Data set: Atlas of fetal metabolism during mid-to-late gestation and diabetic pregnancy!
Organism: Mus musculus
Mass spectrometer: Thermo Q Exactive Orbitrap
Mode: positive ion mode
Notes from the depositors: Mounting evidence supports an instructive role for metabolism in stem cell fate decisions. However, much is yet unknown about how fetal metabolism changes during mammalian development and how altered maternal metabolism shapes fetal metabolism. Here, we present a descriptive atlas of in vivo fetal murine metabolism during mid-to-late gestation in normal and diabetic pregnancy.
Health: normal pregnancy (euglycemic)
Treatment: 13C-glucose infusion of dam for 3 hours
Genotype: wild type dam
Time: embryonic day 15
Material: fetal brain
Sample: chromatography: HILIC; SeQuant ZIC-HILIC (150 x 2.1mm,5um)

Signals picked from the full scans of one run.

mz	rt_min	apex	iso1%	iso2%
177.0545	13.48	5.8e3	-	-
152.0704	13.48	5.1e3	-	-
432.8864	13.48	4.3e3	-	-
290.9050	13.48	4.1e3	-	-
212.1300	13.53	5.2e4	-	-
193.0946	13.53	4.8e4	-	-
261.1204	13.53	3.0e4	-	-
274.0564	13.53	1.9e4	-	-
223.9540	13.53	1.5e4	-	-
203.0525	13.53	7.9e3	-	-
104.0594	13.53	7.6e3	-	-
118.0728	13.53	7.2e3	-	-
244.0330	13.53	5.8e3	-	-
240.1703	13.53	5.0e3	-	-
452.8799	13.53	4.7e3	-	-
187.9447	13.53	4.4e3	-	-
212.0121	13.59	5.9e4	-	-
147.1684	13.59	5.1e3	-	-
173.1363	13.59	4.8e3	-	-
335.1569	13.59	4.5e3	-	-
353.2061	13.59	3.6e3	-	-
277.0944	13.66	8.8e3	-	-
210.0609	13.66	4.5e3	-	-
311.9441	13.66	4.0e3	-	-
331.0016	13.71	4.5e3	-	-
220.1325	13.77	4.9e3	-	-
257.9323	13.83	2.1e5	-	-
212.1777	13.83	6.0e4	-	-
262.8877	13.83	5.7e4	-	-
284.8696	13.83	2.8e4	-	-
306.8514	13.83	1.0e4	-	-
344.9278	13.83	7.3e3	-	-
156.9904	13.83	6.3e3	-	-
274.9309	13.83	5.3e3	-	-
274.9588	13.89	6.9e4	-	-
279.9142	13.89	3.3e4	-	-
360.9054	13.89	8.4e3	-	-
320.9276	13.89	7.8e3	-	-
325.8956	13.89	7.7e3	-	-
366.9098	13.89	7.2e3	-	-
201.1122	13.89	6.8e3	-	-
278.8614	13.89	5.9e3	-	-
300.8432	13.89	5.5e3	-	-
325.8839	13.89	5.1e3	-	-
303.9019	13.89	5.0e3	-	-
342.1692	13.89	4.1e3	-	-
212.0590	13.95	5.4e4	-	-
212.0509	13.95	1.3e4	-	-
116.1072	13.95	4.1e3	-	-
174.0759	13.95	3.9e3	-	-
342.2013	14.00	5.7e3	-	-
212.1211	14.07	7.7e3	-	-
709.7905	14.07	6.0e3	-	-
171.0883	14.07	5.2e3	-	-
115.0868	14.07	4.0e3	-	-
205.1182	14.07	3.8e3	-	-
337.8983	14.12	1.2e5	-	-
354.9248	14.12	8.4e4	-	-
141.0508	14.12	5.5e4	-	-
342.8537	14.12	3.1e4	-	-
359.8800	14.12	2.8e4	-	-
364.8356	14.12	2.2e4	-	-
400.8952	14.12	1.5e4	-	-
405.8496	14.12	8.0e3	-	-
386.8169	14.12	7.3e3	-	-
416.8716	14.12	6.5e3	-	-
81.0453	14.18	4.3e3	-	-
135.0804	14.18	4.1e3	-	-
284.9875	14.25	6.5e3	-	-
100.0247	14.25	5.5e3	-	-
116.0021	14.25	5.1e3	-	-
151.0864	14.30	5.9e3	-	-
214.1799	14.30	4.7e3	-	-
152.0704	14.30	3.9e3	-	-
221.0883	14.30	3.8e3	-	-
128.0819	14.30	3.8e3	-	-
212.0543	14.36	1.3e4	-	-
212.9854	14.36	4.7e3	-	-
181.0309	14.36	4.7e3	-	-
187.1329	14.36	4.3e3	-	-
223.9861	14.42	8.7e3	-	-
129.0910	14.42	4.1e3	-	-
142.0517	14.48	6.5e3	-	-
328.9773	14.48	4.9e3	-	-
710.3637	14.48	4.8e3	-	-
122.0064	14.54	5.2e4	-	-
197.0084	14.54	1.9e4	-	-
225.0199	14.54	7.8e3	-	-
196.0392	14.54	5.1e3	-	-
212.1750	14.60	6.1e4	-	-
212.1146	14.60	1.4e4	-	-
239.9638	14.60	1.3e4	-	-
212.0724	14.60	1.0e4	-	-
267.9761	14.60	6.5e3	-	-
184.1331	14.60	5.9e3	-	-
240.9976	14.66	8.1e3	-	-
187.1075	14.66	5.2e3	-	-
200.2009	14.66	3.8e3	-	-
212.0149	14.71	4.6e4	-	-
434.8910	14.71	1.8e4	-	-
212.0810	14.71	1.7e4	-	-
157.0283	14.71	1.1e4	-	-
195.9740	14.71	9.0e3	-	-
497.8869	14.71	8.0e3	-	-
417.8644	14.71	7.4e3	-	-
260.9972	14.71	6.1e3	-	-
710.2208	14.71	5.8e3	-	-
432.8862	14.71	5.4e3	-	-
141.0657	14.71	3.9e3	-	-
175.1076	14.71	3.9e3	-	-
171.1722	14.78	6.1e3	-	-
437.8984	14.78	4.7e3	-	-
176.9613	14.78	4.6e3	-	-
331.9435	14.78	4.0e3	-	-
171.9926	14.84	4.4e3	-	-
155.9816	14.84	4.4e3	-	-
195.0050	14.89	4.5e3	-	-
204.1594	14.89	4.1e3	-	-
250.9937	14.96	2.4e4	-	-
256.9830	14.96	7.0e3	-	-
212.0115	15.01	5.1e4	-	-
179.0103	15.01	7.1e3	-	-
104.0822	15.01	5.8e3	-	-
169.0857	15.01	5.3e3	-	-
392.2866	15.01	4.7e3	-	-
212.1273	15.07	4.7e4	-	-
290.0340	15.07	1.1e4	-	-
373.9442	15.07	1.0e4	-	-
221.0168	15.07	9.9e3	-	-
247.9824	15.07	9.2e3	-	-
403.9369	15.07	8.6e3	-	-
259.9622	15.07	5.6e3	-	-
237.0007	15.07	5.4e3	-	-
352.9707	15.07	4.9e3	-	-
380.1903	15.07	4.5e3	-	-
150.0265	15.07	4.4e3	-	-
198.0165	15.07	4.3e3	-	-
299.3050	15.07	4.0e3	-	-
375.9365	15.13	1.5e4	-	-
233.9673	15.13	9.9e3	-	-
437.9241	15.13	8.0e3	-	-
325.9599	15.13	6.4e3	-	-
216.0478	15.13	6.4e3	-	-
257.9668	15.13	5.8e3	-	-
311.9442	15.13	5.7e3	-	-
221.0230	15.13	5.7e3	-	-
92.0710	15.13	5.0e3	-	-
226.1074	15.13	4.3e3	-	-
212.0596	15.19	5.2e4	-	-
198.0008	15.19	2.6e4	-	-
346.9810	15.19	2.1e4	-	-
251.9776	15.19	1.7e4	-	-
370.9812	15.19	1.1e4	-	-
269.0038	15.19	7.3e3	-	-
245.0195	15.19	6.1e3	-	-
104.0591	15.19	6.0e3	-	-
294.0247	15.19	5.8e3	-	-
275.9775	15.19	5.5e3	-	-
203.9933	15.19	5.4e3	-	-
199.9797	15.19	5.2e3	-	-
313.9542	15.19	5.1e3	-	-
206.1389	15.19	4.8e3	-	-
250.1797	15.19	3.8e3	-	-
174.0008	15.25	1.4e4	-	-
277.9569	15.25	8.5e3	-	-
452.8800	15.25	7.8e3	-	-
239.9320	15.25	6.7e3	-	-
453.9020	15.31	6.4e3	-	-
212.0140	15.37	4.9e4	-	-
209.0687	15.37	3.1e4	-	-
274.9933	15.37	2.3e4	-	-
378.8997	15.37	1.4e4	-	-
190.1437	15.37	5.6e3	-	-
337.9398	15.37	5.4e3	-	-
545.9979	15.37	5.1e3	-	-
219.9707	15.37	3.9e3	-	-
257.1527	15.43	4.0e4	-	-
340.0280	15.43	5.9e3	-	-
240.0477	15.43	5.9e3	-	-
154.9901	15.43	5.2e3	-	-
281.9699	15.43	4.2e3	-	-
197.0167	15.49	5.4e4	-	-
351.9365	15.49	2.3e4	-	-
173.0168	15.49	1.3e4	-	-
217.0817	15.49	4.6e3	-	-
156.0025	15.49	4.2e3	-	-
180.0026	15.49	4.0e3	-	-
331.0013	15.49	3.7e3	-	-
297.9595	15.55	2.8e4	-	-
212.1361	15.55	1.4e4	-	-
304.9362	15.55	8.5e3	-	-
709.9343	15.55	5.9e3	-	-
102.0132	15.55	5.1e3	-	-
112.0759	15.55	4.9e3	-	-
462.1450	15.55	4.5e3	-	-
235.9774	15.55	3.8e3	-	-
137.9837	15.60	4.5e4	-	-
273.9594	15.60	3.7e4	-	-
202.0684	15.60	1.5e4	-	-
359.9214	15.60	8.5e3	-	-
